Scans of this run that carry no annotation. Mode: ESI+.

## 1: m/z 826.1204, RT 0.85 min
622.0288 100
188.0708 30
623.0314 15
205.0973 9
189.0728 5
146.0600 3
540.0084 2

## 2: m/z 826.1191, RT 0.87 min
622.0294 100
188.0706 30
623.0325 13
205.0967 9
189.0743 4
540.0060 2
624.0365 2

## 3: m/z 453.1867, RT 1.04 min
188.0721 100
146.0601 29
130.0643 15
168.0828 11
205.0982 9
180.0637 8
320.1207 8
247.0726 7
237.0989 7
144.0789 7
151.0886 7
183.0933 7
245.0953 6
302.1090 6
340.1424 6
409.2273 6
257.1496 6
186.0323 6
301.1659 6
387.1447 6
147.0689 5
152.0716 5
231.1116 5
271.1143 5
164.0832 5
173.0755 5
433.0630 5
365.0613 5
259.1038 5
303.1039 5
208.0597 5
219.0404 5
435.1608 5
170.0530 5
236.0740 5
137.0788 5

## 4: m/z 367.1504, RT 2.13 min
208.0603 100
162.0541 95
163.0609 17
324.1866 8
83.0690 8
196.0932 7
210.0668 7
351.0891 7
148.0617 7
114.0815 7
177.0718 7
276.8641 6
344.0524 6
196.0508 6
334.1694 6
168.0222 6
247.1204 6
303.0992 6
227.1341 6
220.0737 6
178.1298 5
348.0640 5
150.0902 5
242.1071 5
202.0900 5
284.1930 5
120.0785 5
250.9304 5
178.0386 5
260.2663 5
250.0358 5
180.0237 5
193.0957 4

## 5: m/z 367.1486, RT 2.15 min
208.0609 100
162.0560 89
209.0626 20
134.0573 9
167.1225 8
257.1554 7
342.1077 7
110.0723 7
113.0411 7
163.0550 7
195.0165 7
201.1088 7
267.1162 7
237.0504 6
96.0865 6
139.0879 6
350.1761 6
214.1398 6
235.0887 6
173.1084 6
106.0648 6
253.1669 6
349.1359 5
217.1051 5
293.0706 5
365.2306 5
224.1375 5
327.1168 5
192.0633 5
208.0284 5
321.0754 5
178.0448 5
180.1196 5
233.1247 5
272.0064 5
131.9823 5

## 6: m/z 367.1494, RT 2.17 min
162.0544 100
208.0605 75
163.0551 15
159.0873 9
320.0698 9
209.0639 7
149.0116 7
134.0600 7
142.0655 7
145.0941 7
121.0636 6
162.0961 6
267.1288 6
232.0746 6
341.2430 6
158.9498 6
222.9331 6
138.0928 6
96.0998 6
168.0857 6
248.0457 6
159.8448 5
220.1498 5
101.0578 5
249.0724 5
118.0667 5
186.0218 5
334.0599 5
295.0702 5
154.0845 5
208.9271 5
219.0445 5
324.2007 5
143.1167 5
258.1069 5
152.1071 5

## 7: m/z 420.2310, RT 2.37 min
207.1119 100
221.1287 45
243.1326 22
144.0664 20
225.1199 17
235.1103 17
118.0916 14
208.1179 14
353.1035 11
116.0740 11
150.0908 10
418.1546 9
367.2038 9
366.2045 9
277.1172 9
267.0095 9
325.0980 9
228.1172 8
358.6561 8
188.0706 8
220.1113 8
182.0357 8
83.0578 8
207.0261 8
190.0850 8
361.1426 8
166.9774 8
205.0493 8
267.0423 7
297.0943 7
285.0505 7
399.0576 7
137.0574 7
257.1481 7
269.0020 7
279.1796 7

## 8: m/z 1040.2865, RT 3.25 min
860.2237 100
536.1174 84
698.1740 61
1040.2881 44
392.0746 34
861.2394 32
699.1793 16
537.1214 15
862.2466 14
554.1205 13
1023.2869 13
1024.2839 9
393.0788 8
700.1825 8
215.1386 8
1022.2704 8
193.0825 7
287.1419 7
681.1812 7
880.2617 6
536.1743 6
843.2057 6
1022.3288 6
862.3308 5
110.0754 5
701.1746 5
1034.2191 5
825.1893 5
878.2257 5
1021.6192 5
555.0881 5
1019.9269 5
822.9800 5
257.1205 5
464.1705 5
575.0669 5

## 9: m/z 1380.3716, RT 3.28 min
714.1492 100
876.2050 84
715.1519 57
1380.3787 56
877.2053 47
1038.2660 34
534.0813 30
390.0410 25
716.1596 25
552.0988 24
408.0520 24
553.0953 16
1200.3105 15
1378.4041 12
1039.2698 11
1203.3486 9
1100.3363 9
717.1920 9
374.0609 8
103.0423 8
1362.3555 8
282.1585 8
1363.3755 7
878.2004 7
1201.3085 6
289.0886 6
390.0846 6
697.1398 6
484.1346 6
554.0890 6
1058.3419 6
1356.4274 6
181.0524 5
230.1051 5
530.2031 5
1086.2665 5

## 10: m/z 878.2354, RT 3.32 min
536.1169 100
698.1695 97
878.2361 84
392.0724 46
860.2290 44
699.1730 31
861.2176 18
537.1160 14
390.0420 10
391.0510 10
714.1432 8
393.0742 8
716.2048 8
348.0816 8
862.2124 7
375.0616 7
518.1141 7
462.0902 6
860.2971 6
876.2092 6
385.1338 6
207.1034 5
374.0682 5
640.2395 5
494.6804 5
714.3955 5
501.1461 5
122.0647 5
693.7056 5
374.0411 5
479.1510 5
180.1058 5
408.0544 5
758.1962 5
188.0679 5
211.1421 5

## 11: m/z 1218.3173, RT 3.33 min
714.1482 100
1218.3138 48
876.2023 44
715.1526 33
534.0838 26
390.0438 22
552.0954 21
1038.2499 20
877.2014 19
408.0528 9
716.1567 9
1039.2615 8
391.0450 6
553.0940 6
878.2061 6
1200.3091 5
535.0875 5
1201.3066 4
696.1367 3
876.1274 3
1040.2574 2
554.0988 2
879.2049 2
858.1903 2

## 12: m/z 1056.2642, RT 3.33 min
1056.2631 100
876.1989 89
408.0519 84
552.0944 80
714.1502 59
877.2053 36
390.0450 24
553.0949 24
715.1498 22
840.1852 22
409.0560 21
1038.2628 19
894.2225 17
878.1978 16
410.0495 13
1039.2540 9
716.1559 9
391.0442 8
375.0659 7
374.0644 7
1040.2667 7
348.0900 7
732.1635 7
554.0980 6
570.0959 5
896.2068 5
895.2017 5
213.1184 5
841.2020 4
858.1957 4
696.1137 4
571.1023 4
733.1699 4
879.2053 4
697.1404 3
552.1592 3

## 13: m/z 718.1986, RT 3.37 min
392.0770 100
718.1946 81
536.1183 80
716.1786 37
374.0650 24
348.0891 18
393.0774 18
537.1201 14
394.0800 7
698.1766 6
375.0694 6
349.0933 4
229.1148 4
390.0470 4
322.0697 4
97.0316 4
556.1461 3
622.0291 3
456.1215 3
98.0307 3
538.1246 3
536.2238 3
630.7238 3
716.2791 3
290.0661 2
130.1039 2
267.1032 2
587.2454 2
337.1153 2
557.1364 2
276.1049 2
487.1875 2
543.6561 2
555.5702 2
271.0952 2
377.1197 2

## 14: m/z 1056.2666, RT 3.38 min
714.1483 100
1056.2655 48
876.1998 41
390.0430 41
715.1533 29
534.0858 28
552.0944 22
408.0535 16
877.2050 14
716.1484 13
535.0908 9
553.1013 8
391.0514 7
696.1371 6
409.0528 6
878.1970 5
1038.2549 5
392.0439 4
1039.2550 3
348.0789 3
858.1757 3
374.0727 2
536.0836 2

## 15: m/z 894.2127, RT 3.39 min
408.0527 100
409.0553 26
552.0962 25
894.2125 19
714.1556 12
348.0861 12
553.1028 9
734.1727 9
390.0443 7
715.1552 7
374.0663 6
876.2040 5
732.1556 5
391.0458 5
410.0502 4
877.2023 3
735.1662 3
375.0696 3
570.1117 3
310.1027 3
127.0434 3
705.3409 2
313.1575 2
534.0932 2
878.1896 2
201.1266 2
885.4623 2
586.1408 2
156.1478 2
892.4587 2

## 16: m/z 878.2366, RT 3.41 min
536.1193 100
698.1689 88
878.2392 87
699.1741 38
537.1238 28
392.0759 23
860.2239 19
680.1576 12
861.2242 11
374.0669 11
700.1799 9
538.1233 8
554.1290 5
226.1156 5
862.2161 4
375.0697 4
393.0769 4
681.1664 4
216.1203 4
521.2311 4
188.0776 3
392.0243 3
876.4131 3
822.7408 3
856.3793 3
231.1547 3
647.9559 3
770.9028 3
802.2856 3
718.1877 3
518.1005 3
573.9755 3
211.1783 3
656.1710 3
853.7794 3
295.1886 3

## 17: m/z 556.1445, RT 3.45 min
392.0768 100
348.0844 91
556.1443 82
374.0631 58
393.0738 21
120.0827 17
375.0654 16
349.0881 15
226.1163 10
169.0617 10
155.0841 9
177.0793 9
342.8257 9
376.0952 8
196.0594 8
553.0935 8
195.1160 8
80.0539 7
224.0995 7
159.1192 7
390.0479 7
388.1780 7
221.1322 7
165.0616 7
224.0800 6
413.0264 6
241.1093 6
519.0964 6
207.0823 6
231.1375 6
389.1366 6
474.2148 6
243.1367 6
478.2485 6
230.1027 6
380.1475 6

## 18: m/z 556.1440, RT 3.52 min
392.0759 100
348.0872 63
556.1448 38
374.0655 27
393.0781 23
349.0909 13
394.0854 5
375.0711 5
350.0990 3
110.0700 3

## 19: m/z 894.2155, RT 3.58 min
408.0533 100
714.1461 66
552.0969 65
894.2100 61
390.0422 30
715.1516 24
374.0653 18
409.0555 16
553.0974 15
348.0860 12
716.1506 11
876.2011 10
696.1411 9
391.0443 6
410.0529 6
554.1022 5
697.1343 4
375.0695 4
570.1047 4
349.0880 3
732.1580 3
877.2010 2

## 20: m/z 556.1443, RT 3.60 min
556.1429 100
374.0650 78
392.0757 71
348.0862 57
393.0804 19
375.0681 19
349.0902 12
554.1310 9
394.0841 3
376.0723 3
434.0884 2
536.1106 2
350.0883 2
120.0823 2

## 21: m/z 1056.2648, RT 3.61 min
714.1503 100
552.0963 64
1056.2654 60
876.2019 34
715.1535 32
390.0426 24
553.0972 22
877.2009 10
716.1448 10
1038.2479 8
878.1933 8
554.0977 6
696.1361 5
732.1494 5
392.0416 4
534.0861 4
408.0526 4
391.0415 4
717.1503 3
1054.2645 3
570.0999 3
1039.2485 3
878.2571 3
677.3047 3
882.0266 3
858.1822 2
556.1318 2
895.2084 2
254.0422 2
894.2180 2
374.0617 2
665.0201 2
1004.7802 2
729.9734 2
1020.9869 2
890.8171 2

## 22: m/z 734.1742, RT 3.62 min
390.0430 100
734.1746 40
408.0537 39
391.0458 19
552.0935 19
348.0843 19
534.0825 18
374.0662 13
409.0565 8
553.0996 6
535.0894 6
392.0424 5
349.0921 4
375.0692 3
410.0524 3
732.1601 2

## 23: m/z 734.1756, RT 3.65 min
408.0540 100
390.0422 93
734.1747 32
552.0969 29
348.0865 28
374.0653 27
391.0449 19
409.0561 19
732.1522 15
534.0856 12
349.0911 10
392.0472 10
553.0975 10
375.0686 8
410.0551 8
714.1453 7
622.0331 6
267.1491 4
554.1006 4
120.0797 3
350.0894 3
387.0764 3
227.0661 3
227.1375 3
353.1575 3
183.1481 3
717.1698 3
585.3079 3
252.0509 3
697.1198 2
277.1180 2
461.2307 2
288.1675 2
278.1154 2
535.0807 2
373.1922 2

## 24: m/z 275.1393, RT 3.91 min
188.0703 100
146.0591 90
170.0617 36
159.0927 32
189.0744 20
132.0815 17
142.0638 15
147.0626 14
144.0789 14
182.0965 12
118.0636 9
117.0632 9
146.0831 9
180.0854 8
186.0346 7
211.1254 6
130.0649 6
228.0936 5
160.0927 5
159.1972 5
168.0823 5
143.0676 5
183.0751 5
119.0682 5
133.0992 5
95.0853 5
105.0688 4
157.0836 4
169.0775 4
137.0535 4
120.1107 4
210.0885 4
116.0524 4
168.9382 4
145.1077 4
233.9230 4

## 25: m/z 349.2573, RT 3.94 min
304.0928 100
302.0793 64
259.2074 57
347.2288 56
156.0313 51
119.0875 50
144.0649 50
303.0139 48
268.0604 47
159.1164 46
283.1223 46
170.0612 45
293.2927 44
164.0717 43
234.1164 43
193.0954 42
192.0846 41
216.1681 40
97.0662 40
147.1153 39
238.0812 39
156.0755 38
212.1102 38
146.0585 38
215.0869 38
189.1020 38
219.1835 37
173.1267 37
258.1033 37
233.0722 37
252.1662 37
333.1400 37
149.0119 36
232.1273 36
171.0808 35
109.0637 35

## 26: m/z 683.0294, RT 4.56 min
622.0270 100
623.0265 10
129.1030 10
540.0026 8
355.2379 8
217.1499 8
343.1667 7
136.0748 6
303.1632 5
393.9935 5
219.1526 5
367.1957 4
385.1723 4
226.0754 4
369.2185 4
221.1269 4
369.2583 4
402.0417 4
680.8804 4
343.1134 4
293.2391 4
301.1054 4
415.2198 4
312.1454 4
497.1447 4
375.0780 3
199.1473 3
201.1212 3
456.2540 3
208.0637 3
304.1709 3
351.2205 3
413.2757 3
233.1313 3
556.2641 3
633.3625 3

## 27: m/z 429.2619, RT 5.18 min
429.2600 100
390.2715 13
355.2564 8
373.2696 7
354.2455 7
201.0624 6
211.1246 6
107.0874 6
203.1387 6
171.0399 6
265.1667 6
191.1352 5
385.2699 5
167.0125 5
235.0462 5
186.1350 5
176.0235 5
185.0957 5
260.1714 5
372.2469 5
247.0846 5
323.2284 5
356.2582 5
378.2034 5
173.0249 5
173.1391 5
197.1246 5
207.0066 5
149.1336 5
251.0945 5
351.3010 4
271.2189 4
325.0120 4
160.9237 4
185.1382 4
211.1455 4

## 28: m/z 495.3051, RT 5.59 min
495.3084 100
413.2347 16
431.2583 11
263.1579 7
428.0310 7
137.0521 7
408.0687 6
146.0990 6
308.8148 6
184.0898 5
133.1008 5
164.0789 5
340.0196 5
151.0775 5
477.2221 5
143.1185 5
161.0927 5
398.9699 5
472.2256 5
272.9713 5
477.2591 5
449.2570 5
421.2904 5
371.1278 5
276.1542 5
282.1710 5
261.8809 5
435.2720 5
406.7139 5
211.1231 5
384.1695 5
439.3556 5
411.0816 5
424.1113 4
439.0771 4
448.2427 4

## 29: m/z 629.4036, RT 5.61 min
629.4059 100
177.1639 6
561.2673 5
191.1385 4
140.0700 4
231.0932 4
296.9948 4
591.2745 4
125.0597 4
251.0084 4
225.0774 4
498.3231 4
526.3015 4
542.2695 4
171.1140 4
327.1898 3
469.0167 3
214.0392 3
470.1357 3
268.2287 3
585.1957 3
311.7077 3
317.2181 3
511.2981 3
613.2858 3
263.0851 3
376.2069 3
257.0996 3
347.1227 3
341.0916 3
439.2744 3
392.1024 3
477.1154 3
175.0374 3
185.0005 3
187.1474 3

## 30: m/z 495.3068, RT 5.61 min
495.3042 100
413.2269 23
449.2544 22
431.2433 13
432.2545 12
189.1302 10
84.9609 9
137.1026 9
414.2477 9
477.3375 8
238.1095 8
450.2582 8
104.9964 8
451.0034 8
493.3653 8
447.3727 7
137.0661 7
110.0796 7
283.1428 7
285.1100 7
334.3239 7
263.0998 7
221.1049 7
140.0808 6
209.1274 6
434.2580 6
467.2696 6
135.0849 6
175.1083 6
401.3137 6
474.2714 6
428.2071 6
185.0962 6
245.1129 6
95.0841 6
431.3401 6

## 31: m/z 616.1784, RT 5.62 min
616.1740 100
557.1638 49
558.1755 12
559.1691 12
523.2985 8
558.2159 7
555.1721 7
183.1216 6
614.1794 6
228.0608 6
279.7332 6
613.3552 5
553.0803 5
288.2039 5
357.1759 5
556.1716 5
122.0641 5
185.1624 5
185.0636 5
573.3392 5
409.2058 4
491.2857 4
476.0179 4
529.2233 4
575.3463 4
209.1336 4
356.2823 4
390.1183 4
523.1990 4
146.0599 4
294.2467 4
153.0524 4
392.1306 4
385.0597 4
409.1636 4
293.2248 4

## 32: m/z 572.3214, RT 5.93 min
238.2512 100
480.2679 35
286.0687 22
207.0058 16
243.0269 16
109.0293 15
336.2305 13
256.2642 10
481.2729 10
207.0557 8
167.0304 7
244.0436 7
341.6880 7
268.0598 7
482.2749 6
250.0406 6
324.1189 6
554.3089 6
239.2557 6
198.0027 6
405.3372 6
487.3157 6
184.0414 6
152.0681 6
240.2555 5
311.0895 5
462.2683 5
492.3454 5
127.0412 5
252.1955 5
539.9929 5
463.2616 5
226.1439 5
268.8995 5
121.0668 5
176.9920 5

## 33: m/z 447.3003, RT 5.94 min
306.2774 100
307.2821 28
445.2885 10
431.2472 9
222.1843 5
211.1445 5
225.1694 4
237.1471 4
93.0686 4
175.1468 4
251.0063 4
445.3281 4
184.1192 4
238.2263 4
164.0084 3
120.0774 3
170.0809 3
211.9400 3
394.2460 3
317.1294 3
290.1877 3
352.1756 3
430.2077 3
240.1790 3
422.2903 3
95.0877 3
117.0502 3
259.0320 3
182.9480 3
159.0552 3
445.3765 3
149.0612 3
293.0631 3
380.2937 3
138.0890 3
140.1152 3

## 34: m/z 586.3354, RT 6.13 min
252.2685 100
286.0707 45
494.2889 37
253.2703 26
350.2410 20
147.0658 16
502.2818 14
207.0072 11
586.3383 10
270.2784 10
495.2906 9
161.1352 8
287.0683 8
375.1834 8
467.2570 8
438.6808 8
533.3074 8
192.0619 7
495.9890 7
307.1988 7
361.3163 7
134.0582 7
121.0411 7
571.3227 7
421.8545 7
412.7772 7
571.3549 7
528.2775 7
177.1031 6
199.9325 6
109.0281 6
267.0887 6
156.0854 6
309.0762 6
293.2765 6
317.0721 6

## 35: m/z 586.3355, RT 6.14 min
252.2688 100
494.2863 37
270.2789 26
286.0631 23
207.0108 14
350.2473 14
225.0221 11
495.2967 10
253.2710 9
243.0256 9
177.1634 9
558.0247 8
289.9490 8
181.0229 8
293.1496 8
563.3290 7
285.0585 7
127.0334 7
283.2128 7
309.0448 6
339.1639 6
325.0281 6
586.3403 6
109.0269 6
527.2130 6
571.3870 6
140.9925 6
286.9802 6
255.0963 6
169.0689 6
170.0811 6
217.0070 6
425.3524 6
527.2678 6
373.1311 6
503.2954 6

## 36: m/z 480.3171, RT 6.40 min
480.3156 100
465.3646 40
184.0700 31
373.7743 27
302.0717 26
338.2752 25
109.0671 25
150.0986 23
397.8420 22
237.1644 21
228.1807 20
191.1070 20
444.7287 20
105.1103 19
132.0471 19
436.2152 19
133.1160 19
125.0946 19
169.9743 19
189.0196 18
292.9080 18
298.1785 18
147.9982 17
149.1367 17
182.1076 17
134.1046 17
159.0850 16
262.9767 16
316.2899 16
379.0355 16
126.0912 16
307.1517 16
351.1325 16
95.0890 15
315.1877 15
121.0959 15

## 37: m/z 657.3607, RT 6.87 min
207.0047 100
98.9842 50
243.0292 39
173.0188 36
109.0280 31
317.0632 30
171.0033 27
155.0085 18
183.0018 15
299.0652 13
116.9956 12
207.0379 10
282.0406 9
281.0400 9
208.0081 9
225.0165 9
128.0631 8
232.0283 8
95.0890 7
129.1061 7
176.9892 7
99.0087 7
81.0341 7
335.0893 7
159.1124 6
314.1439 6
282.8462 6
275.1212 6
380.9112 6
609.7996 6
580.9457 6
455.2480 6
213.0742 6
156.0107 6
274.9846 6
97.0415 5

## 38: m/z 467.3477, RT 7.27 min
467.3485 100
294.3144 33
165.0549 29
136.0746 23
312.3274 13
295.3184 11
109.1023 11
155.0112 10
189.1615 10
177.1611 8
171.1150 8
121.1023 8
133.1049 8
98.9860 7
175.1476 7
203.1755 7
123.0480 7
107.0863 7
119.0879 7
392.2904 6
409.3472 6
91.0549 6
354.8073 6
81.0721 6
131.0917 6
269.2296 6
95.0516 6
185.1322 5
175.1129 5
199.1516 5
448.3094 5
97.1113 5
435.3630 5
187.1137 5
119.0491 4
291.0404 4

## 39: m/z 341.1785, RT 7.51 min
341.1791 100
173.1303 11
234.0411 10
137.0292 9
93.0728 8
195.0677 8
91.0562 8
217.1628 8
174.0241 7
251.0890 7
203.1493 7
202.0464 6
183.0395 6
225.0778 6
149.1391 6
272.1018 6
146.9943 6
215.0715 6
177.1577 6
97.1115 6
188.9717 6
264.0907 6
155.9227 6
166.0254 6
123.0144 5
159.0548 5
165.1300 5
135.0005 5
232.0924 5
197.0697 5
321.2523 5
181.0554 5
283.0985 5
189.0066 5
189.1269 5
135.1163 5

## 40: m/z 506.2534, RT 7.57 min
105.0703 100
249.1112 41
119.0504 20
465.3348 16
106.0735 12
121.0632 8
129.0541 6
93.0687 6
104.0597 5
250.1145 4
191.0705 4
111.0502 4
103.0546 3
135.1174 3
229.2070 3
471.3546 3
89.0655 3
335.3431 3
99.0469 3
293.1110 3
489.2221 2
115.0536 2
143.0816 2
499.0517 2
221.9770 2
107.0757 2
315.1812 2
189.0130 2
295.1068 2
339.1599 2
353.1577 2
177.0341 2
232.2147 2
369.1713 2
445.3198 2
412.3254 2

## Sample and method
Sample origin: Mus musculus
Acquired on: impact
Study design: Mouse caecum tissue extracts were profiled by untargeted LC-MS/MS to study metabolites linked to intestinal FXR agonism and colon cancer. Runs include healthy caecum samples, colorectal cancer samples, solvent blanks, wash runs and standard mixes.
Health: healthy
Method: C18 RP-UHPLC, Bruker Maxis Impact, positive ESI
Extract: methanol-water (1:1)
Material: caecum tissue
Data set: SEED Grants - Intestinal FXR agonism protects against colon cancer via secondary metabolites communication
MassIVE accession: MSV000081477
